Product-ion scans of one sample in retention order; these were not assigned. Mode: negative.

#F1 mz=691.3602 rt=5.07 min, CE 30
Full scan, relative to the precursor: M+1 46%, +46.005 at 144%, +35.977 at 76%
(628.1315 0.28),(397.1348 0.61),(293.2122 1.00)

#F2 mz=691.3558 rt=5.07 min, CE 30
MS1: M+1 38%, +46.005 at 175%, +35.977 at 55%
(293.2071 1.00)

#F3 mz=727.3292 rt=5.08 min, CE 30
(397.1341 0.78),(193.0502 1.00)

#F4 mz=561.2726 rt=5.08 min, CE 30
(164.0692 0.47),(161.0240 1.00)

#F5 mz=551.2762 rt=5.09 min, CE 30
(164.0719 1.00)

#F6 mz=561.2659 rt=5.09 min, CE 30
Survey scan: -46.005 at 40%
(561.2717 0.78),(549.8918 0.23),(161.0246 1.00)

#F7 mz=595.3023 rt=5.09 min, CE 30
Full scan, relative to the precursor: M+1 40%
(206.0830 1.00),(164.0716 0.89)

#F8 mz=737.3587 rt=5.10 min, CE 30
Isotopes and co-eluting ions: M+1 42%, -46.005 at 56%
(415.1456 0.26),(397.1343 0.45),(293.2122 1.00),(275.2046 0.15),(224.1413 0.07)

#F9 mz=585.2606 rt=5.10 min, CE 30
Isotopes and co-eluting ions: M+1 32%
(585.2626 0.86),(356.1861 1.00),(206.0850 0.77),(164.0698 0.41)

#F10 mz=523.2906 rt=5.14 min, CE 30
(523.2950 0.69),(449.2515 0.85),(431.2415 1.00),(161.0242 0.53)

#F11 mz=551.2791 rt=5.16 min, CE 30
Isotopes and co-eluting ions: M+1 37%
(551.2809 0.77),(164.0710 1.00)

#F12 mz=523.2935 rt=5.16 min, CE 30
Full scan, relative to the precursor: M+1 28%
(523.2939 0.44),(449.2511 0.47),(431.2463 1.00),(161.0230 0.91)

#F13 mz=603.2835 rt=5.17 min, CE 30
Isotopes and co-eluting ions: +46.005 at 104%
(603.2850 0.65),(161.0245 1.00),(125.4668 0.13)

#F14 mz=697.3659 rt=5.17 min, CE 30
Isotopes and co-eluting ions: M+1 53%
(697.3699 1.00),(551.3143 0.10)

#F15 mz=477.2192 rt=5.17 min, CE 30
(161.0222 0.91),(133.0286 1.00)

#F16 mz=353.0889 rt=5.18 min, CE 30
(191.0554 1.00)

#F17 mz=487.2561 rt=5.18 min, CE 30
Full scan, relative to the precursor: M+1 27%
(399.2370 1.00)

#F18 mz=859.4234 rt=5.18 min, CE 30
(859.4216 1.00)

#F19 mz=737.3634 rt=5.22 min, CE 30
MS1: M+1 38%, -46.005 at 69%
(415.1439 0.49),(397.1334 0.63),(293.2131 1.00),(191.4000 0.19)

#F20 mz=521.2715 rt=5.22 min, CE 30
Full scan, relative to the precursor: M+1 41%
(521.2739 0.62),(447.2346 0.41),(429.2298 0.95),(312.1990 0.65),(161.0233 1.00)

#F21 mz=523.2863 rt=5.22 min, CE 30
(523.2881 0.67),(449.2539 0.64),(431.2411 1.00),(287.7102 0.21)

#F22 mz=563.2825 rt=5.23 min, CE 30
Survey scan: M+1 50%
(563.2853 1.00),(356.1827 0.07),(179.0365 0.08),(164.0723 0.10),(161.0245 0.39)

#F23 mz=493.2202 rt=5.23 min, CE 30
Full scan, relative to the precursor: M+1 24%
(325.2043 0.34),(293.4904 0.08),(293.1748 1.00),(249.1850 0.16)

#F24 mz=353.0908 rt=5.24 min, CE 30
(191.0556 1.00),(173.0477 0.28),(160.0191 0.16)

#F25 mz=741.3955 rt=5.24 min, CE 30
(741.3961 1.00)

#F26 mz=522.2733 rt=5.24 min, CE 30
(448.2404 1.00)

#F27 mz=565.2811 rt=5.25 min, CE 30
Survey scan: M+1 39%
(565.2925 1.00)

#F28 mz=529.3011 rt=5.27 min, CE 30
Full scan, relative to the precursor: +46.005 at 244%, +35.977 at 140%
(379.5385 1.00)

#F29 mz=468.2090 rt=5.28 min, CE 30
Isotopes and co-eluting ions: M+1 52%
(388.2527 1.00),(164.0707 0.31)

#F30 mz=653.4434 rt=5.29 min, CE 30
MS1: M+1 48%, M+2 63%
(361.2371 1.00)

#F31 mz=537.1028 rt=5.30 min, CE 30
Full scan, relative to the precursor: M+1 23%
(375.0700 1.00)

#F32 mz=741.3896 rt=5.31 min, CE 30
(741.3904 1.00),(736.8396 0.09)

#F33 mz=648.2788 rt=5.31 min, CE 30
(604.2872 1.00),(562.2733 0.16),(162.0257 0.11),(161.0236 0.62)

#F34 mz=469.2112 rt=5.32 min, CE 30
(389.2532 1.00)

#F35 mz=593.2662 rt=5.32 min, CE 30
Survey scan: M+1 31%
(593.2618 1.00),(209.0468 0.15),(121.0283 0.08)

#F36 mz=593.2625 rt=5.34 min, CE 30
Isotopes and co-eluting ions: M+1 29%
(593.2645 1.00),(225.0048 0.10),(209.0446 0.10)

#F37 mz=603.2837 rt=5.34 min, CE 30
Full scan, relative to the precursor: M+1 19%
(603.2828 0.82),(161.0232 1.00)

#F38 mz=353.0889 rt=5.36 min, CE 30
(191.0572 1.00)

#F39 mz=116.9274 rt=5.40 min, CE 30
(100.9253 1.00)

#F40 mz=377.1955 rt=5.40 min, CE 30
(197.1174 1.00)

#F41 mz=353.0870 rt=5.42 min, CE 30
(191.0562 1.00)

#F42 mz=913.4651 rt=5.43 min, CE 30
(913.4743 1.00)

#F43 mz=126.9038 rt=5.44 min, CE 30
(126.9042 1.00)

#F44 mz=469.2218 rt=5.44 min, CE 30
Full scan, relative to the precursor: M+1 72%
(469.2178 0.77),(179.0348 0.73),(161.0232 1.00)

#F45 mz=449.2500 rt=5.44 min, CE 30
(390.8643 0.26),(162.0263 0.88),(161.0222 1.00),(135.0417 0.45)

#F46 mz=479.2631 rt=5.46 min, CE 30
(447.2337 0.12),(429.2285 0.11),(161.0242 1.00)

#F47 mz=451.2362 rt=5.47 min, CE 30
(174.0154 1.00)

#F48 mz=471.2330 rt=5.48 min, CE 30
(471.2378 1.00),(205.1153 0.30),(161.0245 0.76)

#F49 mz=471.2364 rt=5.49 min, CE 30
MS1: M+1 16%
(471.2368 1.00),(179.0373 0.31)

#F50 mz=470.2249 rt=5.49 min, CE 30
(390.2678 0.96),(164.0724 1.00),(161.0234 0.76)

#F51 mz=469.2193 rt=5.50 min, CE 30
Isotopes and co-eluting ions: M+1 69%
(469.2232 0.52),(179.0329 1.00),(161.0244 0.53),(135.0451 0.77)

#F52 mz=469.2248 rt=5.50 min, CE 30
(179.0336 1.00)

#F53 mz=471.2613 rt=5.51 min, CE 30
(385.3010 0.34),(179.0357 1.00),(161.0228 0.62)

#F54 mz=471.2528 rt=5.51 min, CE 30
(471.2389 1.00)

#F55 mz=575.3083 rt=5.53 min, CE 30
(293.2137 1.00)

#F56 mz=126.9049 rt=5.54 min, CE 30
(126.9040 1.00)

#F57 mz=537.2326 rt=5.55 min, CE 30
(451.2351 0.18),(375.0701 1.00),(201.0192 0.17),(127.0013 0.28)

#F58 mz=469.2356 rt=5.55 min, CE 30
(161.0227 1.00)

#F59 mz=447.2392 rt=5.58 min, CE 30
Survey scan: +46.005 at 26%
(447.2409 0.11),(161.0237 1.00)

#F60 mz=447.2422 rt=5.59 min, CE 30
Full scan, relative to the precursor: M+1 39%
(285.2089 0.34),(279.2346 0.22),(161.0241 1.00),(134.0367 0.27),(112.0092 0.09)

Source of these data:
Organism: Ipomoea batatas
MS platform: Shimadzu LCMS-9030
Sample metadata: method: reversed-phase C18, negative mode, Shimadzu LCMS-9030 qTOF; strain: Blesbok; extract: 80% methanol; material: leaves; number: 2
Dataset: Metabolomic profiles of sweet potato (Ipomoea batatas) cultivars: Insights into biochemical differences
